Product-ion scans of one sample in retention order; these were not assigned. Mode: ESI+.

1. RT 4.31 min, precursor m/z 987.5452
       mass/charge Relative intensity
=====================================
          157.8280                  3
          192.9303                  4
          207.0979                 69
          253.1385                 12
          283.1497                100
          284.1545                  3
          299.0500                  3
          359.2005                 36
          360.1856                 13
          390.3197                 18
          390.3474                  4
          598.3276                 29
          598.3667                 11

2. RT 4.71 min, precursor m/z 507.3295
       mass/charge Relative intensity
=====================================
          155.0684                 15
          379.7972                  3
          380.3128                  4
          419.7479                  2
          421.1767                 31
          421.2122                  8
          504.3903                  7
          507.3264                100

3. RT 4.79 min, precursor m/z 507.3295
       mass/charge Relative intensity
=====================================
          108.0400                  8
          160.9559                  4
          171.1335                  6
          200.0908                  7
          225.1056                  7
          243.1163                 15
          243.1368                  5
          414.4469                 16
          504.1835                 29
          507.3262                100

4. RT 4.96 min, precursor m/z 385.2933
       mass/charge Relative intensity
=====================================
          130.0088                  1
          283.1934                  2
          302.0783                  1
          375.0113                  1
          382.7596                  2
          383.1346                  2
          383.2227                  1
          385.2944                100

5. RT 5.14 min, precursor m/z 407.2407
       mass/charge Relative intensity
=====================================
          324.2992                 86
          352.9405                100
          383.7065                 72

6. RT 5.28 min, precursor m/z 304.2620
       mass/charge Relative intensity
=====================================
          268.1446                  2
          304.2614                100

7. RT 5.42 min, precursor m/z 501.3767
       mass/charge Relative intensity
=====================================
          109.0493                  4
          163.0728                 29
          177.0472                  5
          177.0849                  3
          207.0992                  6
          223.0510                  2
          239.1259                 12
          283.1494                  4
          284.1447                  2
          337.2274                  2
          393.2984                 38
          439.3348                  4
          469.3470                  9
          501.3763                100

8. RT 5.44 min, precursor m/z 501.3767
       mass/charge Relative intensity
=====================================
          163.0733                 60
          177.0853                  5
          179.1050                  4
          207.0993                 13
          209.1143                 11
          239.1241                  7
          283.1519                 13
          363.2851                  8
          390.8762                  4
          393.2976                 33
          393.7916                  3
          439.3337                  4
          469.3430                  6
          501.3742                100

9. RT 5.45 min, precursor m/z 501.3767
       mass/charge Relative intensity
=====================================
          163.0463                  4
          163.0715                100
          164.0756                 14
          169.0474                  9
          177.0881                 45
          178.0858                 12
          239.1274                  3
          501.3736                 37

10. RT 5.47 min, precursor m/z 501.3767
       mass/charge Relative intensity
=====================================
          163.0734                 31
          195.1015                 15
          207.0962                 20
          239.1197                 16
          283.1475                 32
          284.1563                  5
          285.1695                  6
          315.1713                 19
          392.8186                  5
          393.2991                 49
          469.2708                  6
          469.3516                100
          470.3470                 10
          501.3780                 86

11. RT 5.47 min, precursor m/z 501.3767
       mass/charge Relative intensity
=====================================
          163.0707                100
          164.0698                  5
          167.0719                 20
          208.2595                  5
          209.1188                 13
          210.1167                  7
          238.7632                  9
          239.1239                 38
          283.1532                 22
          284.1529                 11
          313.2656                  5
          393.2973                 41
          395.4160                  5
          501.3759                 76

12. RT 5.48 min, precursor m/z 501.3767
       mass/charge Relative intensity
=====================================
          146.9999                  5
          163.0716                100
          164.0730                  4
          177.0890                 13
          207.1015                  2
          501.3800                 18

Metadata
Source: Salinispora vitiensis
Acquired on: 6520 Quadrupole Time-of-Flight LC/MS
Setting: isolation site: Fiji
Strain: CNS_801
Extract: ethyl acetate
Time: day 7
Medium: A1 medium
Study: Salinispora chemotyping project
